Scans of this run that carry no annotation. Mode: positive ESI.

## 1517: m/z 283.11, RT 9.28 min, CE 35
[134.11 <30> / 135.24 <5> / 138.00 <17> / 211.29 <9> / 212.26 <5> / 237.20 <4> / 241.34 <5> / 247.37 <13> / 255.26 <6> / 265.23 <57> / 266.00 <100> / 267.21 <6> / 269.30 <4>]

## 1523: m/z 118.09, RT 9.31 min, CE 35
[71.99 <100> / 99.99 <5>]

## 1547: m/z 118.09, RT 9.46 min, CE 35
[72.01 <100> / 100.07 <6>]

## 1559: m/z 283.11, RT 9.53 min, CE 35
[134.08 <30> / 135.12 <12> / 138.10 <6> / 149.12 <8> / 163.24 <6> / 210.34 <6> / 211.24 <10> / 212.27 <5> / 227.15 <4> / 237.17 <5> / 238.17 <5> / 247.30 <15> / 255.26 <8> / 265.38 <100> / 266.04 <100> / 267.25 <4> / 268.32 <6>]

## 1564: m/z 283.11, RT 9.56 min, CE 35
[134.17 <15> / 135.08 <5> / 211.11 <7> / 241.26 <4> / 247.25 <9> / 255.25 <4> / 264.81 <7> / 265.72 <100> / 267.12 <4>]

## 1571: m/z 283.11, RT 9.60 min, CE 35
[134.03 <23> / 135.17 <7> / 163.17 <4> / 210.44 <6> / 211.28 <12> / 237.12 <5> / 239.26 <5> / 241.01 <7> / 247.36 <12> / 255.14 <5> / 265.34 <72> / 266.06 <100> / 267.22 <6> / 268.18 <6>]

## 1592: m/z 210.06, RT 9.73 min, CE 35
[174.99 <7> / 192.92 <100> / 195.16 <4>]

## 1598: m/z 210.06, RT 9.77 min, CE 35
[175.14 <7> / 192.97 <100> / 195.11 <4>]

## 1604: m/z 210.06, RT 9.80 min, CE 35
[175.04 <8> / 192.94 <100>]

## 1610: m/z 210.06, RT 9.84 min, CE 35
[175.05 <7> / 192.91 <100>]

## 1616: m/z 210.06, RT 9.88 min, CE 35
[174.98 <9> / 192.94 <100>]

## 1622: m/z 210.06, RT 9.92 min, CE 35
[174.94 <8> / 192.94 <100>]

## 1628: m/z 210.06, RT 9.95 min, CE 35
[174.98 <8> / 193.03 <100>]

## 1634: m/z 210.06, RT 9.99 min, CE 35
[175.06 <8> / 192.89 <100>]

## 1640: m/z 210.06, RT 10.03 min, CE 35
[174.94 <8> / 192.94 <100>]

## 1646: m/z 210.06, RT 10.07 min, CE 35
[174.99 <8> / 192.94 <100>]

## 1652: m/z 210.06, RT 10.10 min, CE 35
[175.00 <9> / 192.89 <100>]

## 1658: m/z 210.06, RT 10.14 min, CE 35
[175.00 <8> / 192.97 <100>]

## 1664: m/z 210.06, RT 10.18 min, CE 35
[175.12 <7> / 192.90 <100>]

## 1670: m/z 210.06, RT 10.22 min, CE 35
[175.00 <8> / 192.99 <100>]

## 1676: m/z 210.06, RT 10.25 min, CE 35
[174.95 <8> / 192.98 <100>]

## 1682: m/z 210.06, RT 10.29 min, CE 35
[175.04 <9> / 192.90 <100>]

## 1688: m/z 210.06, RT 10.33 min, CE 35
[175.01 <9> / 192.90 <100>]

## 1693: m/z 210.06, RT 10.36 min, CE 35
[174.99 <8> / 179.07 <6> / 192.94 <100>]

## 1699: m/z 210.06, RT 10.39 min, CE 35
[175.07 <10> / 179.10 <6> / 192.94 <100>]

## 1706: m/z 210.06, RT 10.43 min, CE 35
[175.03 <8> / 192.97 <100>]

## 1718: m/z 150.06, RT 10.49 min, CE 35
[104.01 <37> / 133.01 <100>]

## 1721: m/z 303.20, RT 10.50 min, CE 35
[158.10 <100>]

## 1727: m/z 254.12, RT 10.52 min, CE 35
[162.96 <7> / 218.41 <5> / 219.05 <11> / 236.34 <47> / 237.00 <100>]

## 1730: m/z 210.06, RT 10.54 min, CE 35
[175.11 <8> / 192.96 <100>]

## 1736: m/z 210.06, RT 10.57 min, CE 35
[174.96 <8> / 192.95 <100>]

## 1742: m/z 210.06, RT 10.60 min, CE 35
[175.10 <9> / 192.95 <100>]

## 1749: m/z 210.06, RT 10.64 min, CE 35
[175.06 <7> / 192.93 <100>]

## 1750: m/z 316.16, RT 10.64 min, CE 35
[101.09 <7> / 136.94 <39> / 297.56 <5> / 298.20 <17> / 298.92 <100>]

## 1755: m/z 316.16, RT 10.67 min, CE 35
[101.03 <6> / 136.91 <40> / 297.51 <5> / 298.21 <11> / 298.87 <100>]

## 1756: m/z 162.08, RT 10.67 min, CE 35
[102.10 <4> / 116.09 <100> / 143.96 <8>]

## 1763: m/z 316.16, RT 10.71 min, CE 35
[101.04 <6> / 136.92 <37> / 297.38 <7> / 298.23 <18> / 298.89 <100>]

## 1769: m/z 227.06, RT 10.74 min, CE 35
[142.10 <100> / 169.15 <9> / 183.09 <6> / 191.26 <4> / 209.14 <49>]

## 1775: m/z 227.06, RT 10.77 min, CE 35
[142.08 <100> / 169.18 <12> / 180.87 <4> / 183.10 <5> / 191.10 <4> / 195.10 <4> / 209.13 <54> / 210.06 <4>]

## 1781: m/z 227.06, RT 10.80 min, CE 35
[142.00 <100> / 169.05 <8> / 183.14 <6> / 191.27 <4> / 195.26 <4> / 209.22 <43> / 210.31 <5>]

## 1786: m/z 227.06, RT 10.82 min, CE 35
[142.11 <100> / 169.18 <10> / 181.11 <4> / 183.14 <6> / 191.26 <5> / 209.21 <51> / 210.24 <5>]

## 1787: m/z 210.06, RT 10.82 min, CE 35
[174.98 <7> / 192.89 <100>]

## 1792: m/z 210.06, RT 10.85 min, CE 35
[175.08 <8> / 192.88 <100>]

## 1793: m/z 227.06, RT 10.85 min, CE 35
[124.05 <4> / 142.10 <100> / 169.04 <10> / 181.13 <7> / 183.17 <7> / 191.19 <6> / 199.19 <6> / 209.19 <58> / 210.18 <4>]

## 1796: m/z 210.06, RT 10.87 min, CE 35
[175.08 <8> / 192.94 <100>]

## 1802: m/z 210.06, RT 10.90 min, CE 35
[175.11 <8> / 192.92 <100>]

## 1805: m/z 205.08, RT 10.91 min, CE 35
[74.01 <31> / 75.04 <24> / 102.04 <18> / 102.95 <16> / 119.06 <5> / 120.01 <22> / 121.12 <20> / 144.04 <21> / 145.09 <86> / 159.22 <10> / 160.08 <49> / 162.22 <5> / 165.10 <7> / 183.01 <5> / 188.16 <14> / 189.17 <100>]

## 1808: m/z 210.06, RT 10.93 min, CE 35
[175.06 <8> / 192.96 <100>]

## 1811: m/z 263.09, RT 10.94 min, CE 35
[83.92 <9> / 100.01 <9> / 102.06 <22> / 118.06 <12> / 120.10 <56> / 128.08 <10> / 138.10 <6> / 145.99 <7> / 155.10 <21> / 156.07 <22> / 173.13 <19> / 183.09 <41> / 184.22 <6> / 199.03 <19> / 201.18 <5> / 202.18 <51> / 217.03 <40> / 219.15 <48> / 235.01 <67> / 245.13 <100> / 246.19 <26>]

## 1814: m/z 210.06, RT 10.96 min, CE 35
[175.01 <7> / 192.92 <100>]

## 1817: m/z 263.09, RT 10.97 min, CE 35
[84.04 <8> / 100.10 <10> / 102.13 <21> / 117.97 <10> / 120.04 <50> / 128.07 <9> / 130.02 <5> / 138.01 <5> / 146.13 <6> / 155.10 <19> / 156.10 <17> / 173.00 <21> / 183.21 <36> / 184.22 <4> / 190.99 <6> / 199.03 <18> / 200.13 <6> / 201.31 <9> / 202.11 <48> / 205.12 <5> / 217.00 <38> / 219.12 <49> / 227.18 <5> / 234.94 <60> / 245.10 <100> / 246.12 <19>]

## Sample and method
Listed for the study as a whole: Medicago truncatula, blank sample
Mass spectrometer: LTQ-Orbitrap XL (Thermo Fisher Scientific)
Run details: organism: Medicago truncatula; tissue: shoot; cultivar: Jemalong A17; treatment: Unlabeled
Data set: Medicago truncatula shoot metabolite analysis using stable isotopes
